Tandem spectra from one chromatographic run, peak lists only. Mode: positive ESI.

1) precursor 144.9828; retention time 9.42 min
144.983 56
133.960 5
131.963 48
123.964 12
121.966 100

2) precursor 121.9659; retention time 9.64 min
121.966 100
111.017 2
104.892 2
98.017 2

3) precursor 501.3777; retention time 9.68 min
501.380 100
499.002 5
496.438 6
464.936 5
458.378 6
455.156 7
435.511 6
379.720 8
375.247 5
369.753 3
322.007 5
321.909 8
236.045 4
213.113 6
172.987 10
125.030 5

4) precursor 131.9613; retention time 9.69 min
131.962 44
125.953 4
121.965 100
120.954 4
109.028 6
107.941 12
102.890 4

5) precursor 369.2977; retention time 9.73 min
369.295 100
330.174 7
329.868 5
324.330 9
309.203 8
267.985 5
216.113 9
139.965 7
134.953 5

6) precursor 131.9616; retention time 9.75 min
131.961 51
123.958 5
122.966 6
121.966 100
118.947 4
107.942 7
103.949 5

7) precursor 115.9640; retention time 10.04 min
115.965 91
104.008 100
102.033 9
102.003 16
101.006 17
93.001 48
91.998 76
82.992 17
74.983 12

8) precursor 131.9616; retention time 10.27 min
131.960 28
123.962 9
121.966 100
103.944 4

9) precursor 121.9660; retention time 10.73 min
121.966 100
112.010 8
104.254 2
102.509 11

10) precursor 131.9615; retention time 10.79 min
131.961 51
122.963 3
121.966 100

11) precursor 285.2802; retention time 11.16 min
285.282 100
279.908 7
261.901 12
248.870 8
245.932 6
230.219 5
229.123 10
215.210 9
209.207 6
192.186 10
187.174 9
183.041 11
179.178 9
163.144 12
159.931 5
115.070 11
103.075 10
101.060 8
99.040 14
95.086 30
83.090 9

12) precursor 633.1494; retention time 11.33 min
633.151 100
631.321 4
621.026 4
616.372 10
608.123 5
533.692 5
489.230 4
424.865 6
378.846 4
372.897 5
372.111 8
371.105 7
361.022 6
355.061 7
335.816 7
300.049 6
299.081 6
290.816 4
286.994 5
286.027 6
282.080 7
267.007 5
250.967 5
236.893 5
227.041 6
223.054 16
184.890 6
160.947 5

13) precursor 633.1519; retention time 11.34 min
633.152 100
622.550 5
575.262 6
522.922 5
468.853 8
459.986 6
408.899 6
405.730 6
390.715 5
382.748 7
355.093 7
350.900 7
329.787 7
324.154 4
313.129 10
300.081 6
297.863 6
283.067 8
255.118 11
253.971 6
223.064 7

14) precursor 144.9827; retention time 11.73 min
144.983 68
133.960 4
131.962 44
123.965 10
121.966 100

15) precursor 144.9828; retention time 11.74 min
144.983 80
133.960 5
131.962 45
123.965 12
121.967 100

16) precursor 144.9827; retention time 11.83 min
144.983 69
133.960 5
131.962 48
123.964 9
121.966 100

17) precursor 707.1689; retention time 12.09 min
707.168 100
705.482 2
662.343 2
534.279 2
532.713 3
473.336 3
462.011 4
445.755 2
431.090 4
430.093 2
374.112 3
372.099 7
342.158 3
341.150 2
341.015 2
340.988 3
298.734 2
251.958 3
241.086 3
238.015 2
225.062 2
225.038 3
224.071 3
223.062 4
207.049 3
207.027 2
147.063 3
80.947 2

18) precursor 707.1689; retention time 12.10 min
707.170 100
705.356 3
704.931 3
703.831 2
687.102 2
683.211 2
661.924 2
522.108 3
460.975 2
447.119 4
446.110 4
430.090 4
377.993 3
373.106 3
372.103 3
359.028 2
357.078 4
355.071 3
344.994 2
341.185 2
284.820 3
283.039 2
268.000 3
211.758 3
204.916 2
183.021 2
149.045 3
118.064 3

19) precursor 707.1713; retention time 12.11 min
707.168 100
705.538 3
705.090 2
690.823 3
684.465 3
666.034 3
641.487 2
628.806 4
596.704 2
519.671 4
474.744 2
472.950 4
463.372 3
442.810 4
432.099 3
379.055 3
374.928 2
373.110 4
372.097 3
364.942 3
357.071 4
338.167 3
314.863 3
297.079 3
285.006 3
267.115 2
224.064 2
152.953 3

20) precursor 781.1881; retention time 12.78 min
781.191 100
779.505 3
773.015 2
706.817 2
694.057 2
581.996 2
502.855 2
447.130 3
446.119 3
445.083 2
436.862 2
375.142 2
373.104 5
372.094 4
371.107 5
359.057 2
355.071 2
303.059 3
299.060 9
298.098 3
287.018 2
225.068 2
224.062 2
193.018 2
149.043 2
140.070 3
98.039 2
87.977 2

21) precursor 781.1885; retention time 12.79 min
781.191 100
779.483 3
776.899 3
573.261 3
503.102 4
447.199 3
446.119 3
430.083 3
374.095 4
373.099 4
371.102 3
361.905 3
359.065 4
356.071 8
355.077 7
339.289 3
300.061 3
299.062 8
285.026 4
284.819 3
267.999 4
258.159 3
239.095 3
223.067 4
210.013 2
190.922 3
168.114 3
149.045 3

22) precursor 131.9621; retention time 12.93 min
131.961 54
123.964 13
121.967 100

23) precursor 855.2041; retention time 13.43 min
855.205 100
838.908 4
504.110 7
446.115 7
431.087 10
373.097 7
373.071 4
372.103 7
371.100 7
361.025 7
360.029 9
357.068 7
356.072 20
355.063 11
342.019 9
299.061 15
297.081 7
283.060 5
283.026 4
282.051 5
281.055 12
278.974 5
270.976 5
269.000 11
266.999 15
239.095 5
225.042 16
149.053 6

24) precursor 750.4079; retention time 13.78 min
713.379 4
712.394 19
711.385 41
710.385 53
709.385 100
697.363 4
696.356 4
695.361 6
694.353 11
693.348 21
679.357 3
677.347 4
639.291 5
637.279 4
521.234 4
489.191 9
487.178 5
471.164 5
465.180 3
332.154 4
273.071 3
219.094 4
175.117 4

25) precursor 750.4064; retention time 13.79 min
713.386 5
712.388 12
711.381 45
710.386 46
709.380 100
694.356 4
693.355 10
387.200 4

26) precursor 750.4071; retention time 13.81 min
712.381 10
711.380 38
710.386 40
709.381 100
695.349 4
693.350 8
387.211 4
331.146 3

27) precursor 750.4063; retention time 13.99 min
712.377 21
711.378 42
711.317 6
710.385 22
709.383 100
709.314 5
706.893 6
695.374 12
694.354 18
693.353 28
653.308 6
583.225 6
555.206 5
505.206 7
487.179 4
471.153 5
442.304 4
351.110 5
345.125 5
343.180 5
317.015 5
299.054 8
269.107 9
237.100 5
224.990 5
219.096 11
200.973 5
150.027 6

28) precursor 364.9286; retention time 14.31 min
364.931 100
363.219 5
363.195 7
362.966 6
331.152 6
322.973 8
318.177 6
305.250 5
303.108 7
300.975 8
277.904 11
249.082 9
237.987 10
215.993 7
209.949 7
194.017 8
193.986 4
190.902 7
177.085 11
171.968 5

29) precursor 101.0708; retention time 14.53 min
101.191 4
101.070 100
101.028 11

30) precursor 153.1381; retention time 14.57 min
153.137 100
111.066 6

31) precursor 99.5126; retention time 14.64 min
98.001 21
97.010 100
88.005 56

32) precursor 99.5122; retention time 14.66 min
98.006 15
97.033 3
97.009 100
96.010 4
89.003 10
88.005 54
87.007 7
83.998 14
74.937 6

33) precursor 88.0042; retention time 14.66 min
77.997 100

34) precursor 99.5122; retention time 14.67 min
98.009 39
97.010 100
96.010 5
90.998 7
89.002 24
88.004 68
87.006 17
84.946 4
83.997 15
79.999 5
78.999 24

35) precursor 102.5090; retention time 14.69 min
101.006 15
99.006 28
98.025 13
97.033 34
94.012 10
92.000 69
91.000 100
88.023 68
82.932 15
81.995 21
79.017 89

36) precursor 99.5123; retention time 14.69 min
98.007 23
97.030 24
97.010 91
96.011 40
89.001 27
88.003 100
79.995 15
79.000 44
78.000 26

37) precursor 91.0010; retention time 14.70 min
90.999 7
89.002 37
88.026 8
88.004 100
87.004 19
84.990 10
83.996 27
79.995 7
79.000 31

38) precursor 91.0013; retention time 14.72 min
89.003 20
88.022 20
88.004 100
87.004 7
83.995 8
82.014 9
79.998 10
78.998 27
77.999 8

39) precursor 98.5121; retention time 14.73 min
97.007 26
96.052 16
96.009 77
90.947 5
90.000 15
87.004 100
79.998 12
77.999 15

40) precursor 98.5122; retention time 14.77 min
96.997 5
96.010 54
90.946 5
88.024 5
88.005 4
87.004 100
77.999 24
77.000 5

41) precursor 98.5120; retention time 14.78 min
97.011 12
96.975 4
96.010 33
95.007 4
90.944 5
90.007 4
88.022 5
87.004 100
78.998 6
77.999 26

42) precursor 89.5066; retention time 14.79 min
87.004 100
86.005 4
82.997 4
77.998 15

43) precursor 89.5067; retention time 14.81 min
88.004 3
87.004 100
86.006 3
82.998 4
77.999 20

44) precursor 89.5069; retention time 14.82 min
88.005 4
87.004 100
86.007 14
77.998 26

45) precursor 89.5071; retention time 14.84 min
88.005 3
87.004 100
86.007 4
77.999 23

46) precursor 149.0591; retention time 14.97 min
149.060 9
133.960 83
133.927 8
132.959 21
131.954 11
130.971 13
126.966 7
126.024 10
123.965 100
122.968 16
121.962 6
120.950 11
119.943 9
116.971 8
112.955 15
102.948 11
100.947 12
96.938 7
95.975 10
89.943 13

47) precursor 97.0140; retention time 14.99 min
90.947 10
87.003 100
86.008 25
82.998 23
77.999 26

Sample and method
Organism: Citrus sinensis
Instrument: maXis 4G
Preparation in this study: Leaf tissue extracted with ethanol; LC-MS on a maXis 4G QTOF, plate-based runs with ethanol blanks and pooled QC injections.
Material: leaf
Extract: ethanol
Strain: Valencia orange
Project: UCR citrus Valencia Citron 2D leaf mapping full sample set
